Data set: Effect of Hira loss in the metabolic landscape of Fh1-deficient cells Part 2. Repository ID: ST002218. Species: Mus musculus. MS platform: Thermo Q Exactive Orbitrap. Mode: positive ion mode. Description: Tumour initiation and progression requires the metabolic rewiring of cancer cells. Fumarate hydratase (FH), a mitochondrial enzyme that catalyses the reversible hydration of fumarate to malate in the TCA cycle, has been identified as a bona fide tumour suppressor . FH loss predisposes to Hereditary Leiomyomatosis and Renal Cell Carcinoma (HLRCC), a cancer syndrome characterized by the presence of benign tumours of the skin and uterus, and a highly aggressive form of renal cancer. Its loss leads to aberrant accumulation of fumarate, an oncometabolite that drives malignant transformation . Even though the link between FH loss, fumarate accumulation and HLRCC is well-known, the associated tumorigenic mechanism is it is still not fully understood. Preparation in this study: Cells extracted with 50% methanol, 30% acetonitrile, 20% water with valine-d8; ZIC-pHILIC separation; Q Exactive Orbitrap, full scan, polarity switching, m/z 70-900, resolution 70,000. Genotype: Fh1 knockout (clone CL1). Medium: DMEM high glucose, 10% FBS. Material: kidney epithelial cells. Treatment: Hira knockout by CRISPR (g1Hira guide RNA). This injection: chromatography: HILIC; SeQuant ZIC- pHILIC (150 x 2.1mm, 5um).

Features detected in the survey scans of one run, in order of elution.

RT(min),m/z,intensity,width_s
11.96,292.102,2.2e5,6
11.96,191.111,1.8e5,34
11.98,324.059,8.1e5,10
11.98,212.106,6.7e5,15
11.98,831.532,5.7e5,11
11.98,767.412,2.7e5,9
11.98,274.092,2.3e5,7
11.98,279.686,1.9e5,15
11.98,652.052,1.6e5,7
11.98,237.169,1.5e5,20
12.00,615.154,1.1e6,9
12.00,830.695,4.3e5,9
12.00,895.660,3.0e5,5
12.00,100.112,2.9e5,26
12.00,163.054,1.3e5,21
12.02,262.103,1.1e6,10
12.02,814.238,4.2e5,27
12.02,689.125,3.1e5,17
12.02,204.134,2.5e5,9
12.02,164.067,2.2e5,34
12.02,235.080,2.2e5,10
12.02,183.078,2.1e5,15
12.02,212.065,2.1e5,17
12.02,564.358,1.7e5,16
12.02,506.296,1.6e5,9
12.02,342.202,1.5e5,11
12.04,232.140,1.2e6,7
12.04,746.554,3.8e5,7
12.04,382.200,2.6e5,7
12.04,188.176,2.4e5,7
12.04,344.228,2.4e5,44
12.04,158.154,2.2e5,146
12.04,221.138,1.7e5,14
12.04,139.018,1.6e5,22
12.07,315.158,1.1e6,12
12.07,330.073,8.2e5,9
12.07,423.182,6.7e5,16
12.07,746.468,3.3e5,25
12.07,895.461,3.0e5,15
12.07,146.165,2.9e5,6
12.07,101.071,2.0e5,35
12.07,401.195,2.0e5,7
12.07,329.159,1.5e5,16
12.09,105.104,1.2e6,14
12.09,88.076,8.7e5,45
12.09,450.018,5.4e5,9
12.09,831.447,4.5e5,12
12.09,349.054,4.4e5,12
12.09,105.074,3.0e5,9
12.09,265.111,2.9e5,5
12.09,689.048,2.6e5,11
12.09,123.040,2.4e5,15
12.09,856.532,2.3e5,16
12.09,814.511,2.2e5,7
12.09,117.091,1.9e5,15
12.09,212.012,1.7e5,10
12.11,639.124,7.3e5,5
12.11,131.118,4.9e5,14
12.11,97.040,1.8e5,14
12.13,357.055,4.6e5,7
12.13,144.066,4.0e5,11
12.13,746.302,3.2e5,5
12.13,142.026,3.0e5,10
12.13,231.026,2.1e5,12
12.13,137.046,2.0e5,9
12.15,104.111,1.4e6,11
12.15,138.055,9.3e5,9
12.15,104.135,6.5e5,14
12.15,104.115,4.3e5,12
12.15,104.121,3.6e5,10
12.15,209.059,2.7e5,7
12.15,233.042,2.4e5,5
12.15,168.065,2.2e5,9
12.15,839.275,1.8e5,6
12.15,116.107,1.8e5,19
12.15,191.128,1.5e5,51
12.15,709.790,1.5e5,9
12.17,144.982,1.5e6,28
12.17,146.980,6.8e5,26
12.17,268.103,2.5e5,12
12.17,507.918,1.7e5,12
12.19,273.119,2.7e5,15
12.19,839.527,1.5e5,11
12.21,140.011,1.4e6,15
12.21,221.077,4.8e5,12
12.21,196.961,4.8e5,15
12.21,116.011,2.1e5,14
12.21,430.861,1.8e5,33
12.21,392.915,1.6e5,13
12.21,400.900,1.6e5,15
12.21,357.934,1.5e5,30
12.21,630.320,1.5e5,25
12.23,336.894,8.1e5,26
12.23,414.884,4.0e5,33
12.23,757.088,1.6e5,8
12.23,658.741,1.5e5,9
12.23,311.964,1.3e5,15
12.25,248.087,5.3e5,11
12.25,353.920,2.0e5,28
12.25,97.028,1.5e5,18
12.25,294.938,1.5e5,16
12.27,223.075,9.7e5,9
12.27,433.887,6.6e5,25
12.27,824.094,2.6e5,6
12.27,417.860,1.4e5,23
12.31,338.076,1.0e6,10
12.34,831.279,5.7e5,15
12.34,184.048,2.0e5,10
12.34,615.820,1.4e5,18
12.38,145.049,1.9e5,9
12.40,205.082,1.4e6,10
12.40,260.053,1.8e5,11
12.42,617.697,1.3e6,40
12.42,706.511,1.2e6,35
12.42,705.796,9.2e5,33
12.42,831.197,6.8e5,50
12.42,706.655,5.6e5,38
12.42,823.427,4.7e5,11
12.42,276.155,2.6e5,11
12.42,212.103,2.6e5,10
12.42,278.063,2.2e5,19
12.42,227.064,1.7e5,8
12.44,823.594,5.2e5,25
12.44,767.027,3.5e5,15
12.44,830.779,3.4e5,8
12.44,767.412,2.0e5,9
12.44,549.288,1.8e5,29
12.44,437.134,1.3e5,8
12.44,840.092,1.3e5,8
12.46,618.449,1.1e6,33
12.46,438.842,9.2e5,30
12.46,618.574,8.1e5,9
12.46,109.028,7.6e5,11
12.46,122.071,7.2e5,13
12.46,212.106,5.2e5,14
12.46,823.928,3.8e5,33
12.46,144.048,3.6e5,16
12.46,549.510,3.0e5,20
12.46,263.053,2.3e5,11
12.46,358.876,1.7e5,23
12.46,139.098,1.6e5,16
12.46,207.005,1.6e5,10
12.46,619.822,1.6e5,14
12.46,212.181,1.5e5,9
12.46,447.068,1.5e5,10
12.48,258.662,8.2e5,18
12.48,460.824,2.4e5,20
12.48,814.055,1.4e5,11
12.53,260.197,5.1e5,13
12.53,330.073,3.7e5,19
12.55,142.948,3.6e5,21
12.55,706.941,1.7e5,37
12.55,240.925,1.7e5,18
12.55,612.318,1.4e5,14
12.57,767.335,2.1e5,23
12.57,823.260,1.8e5,29
12.59,243.026,1.3e6,19
12.59,283.019,9.5e5,18
12.59,261.037,8.1e5,9
12.59,171.005,4.3e5,10
12.59,134.045,3.1e5,9
12.59,213.048,3.0e5,9
12.59,192.987,1.7e5,6
12.63,228.123,2.3e5,174
12.63,549.622,2.0e5,16
12.63,639.124,1.5e5,13
12.63,313.029,1.4e5,9
12.63,125.000,1.4e5,10
12.65,831.363,4.0e5,25
12.65,767.104,3.3e5,13
12.65,824.262,2.1e5,10
12.65,830.695,2.1e5,11
12.67,273.037,4.2e5,14
12.67,706.798,3.8e5,13
12.67,767.565,1.7e5,24
12.67,620.198,1.6e5,10
12.67,395.161,1.3e5,18
12.69,720.222,2.2e5,38
12.69,549.399,2.0e5,26
12.71,313.111,9.0e5,13
12.71,581.252,5.2e5,9
12.71,709.934,3.8e5,26
12.71,245.124,1.9e5,8
12.71,620.073,1.7e5,21
12.71,708.368,1.7e5,10
12.74,246.108,1.4e6,8
12.74,857.184,1.3e6,8
12.74,567.062,6.9e5,9
12.74,243.109,4.7e5,8
12.74,710.077,4.0e5,10
12.74,292.127,4.0e5,10
12.74,502.218,3.3e5,9
12.74,786.948,2.8e5,7
12.74,618.699,2.6e5,13
12.74,879.165,2.4e5,9
12.74,829.610,1.6e5,6
12.74,329.159,1.5e5,68
12.74,689.203,1.4e5,7
12.76,279.064,1.9e5,6
12.78,589.044,8.3e5,14
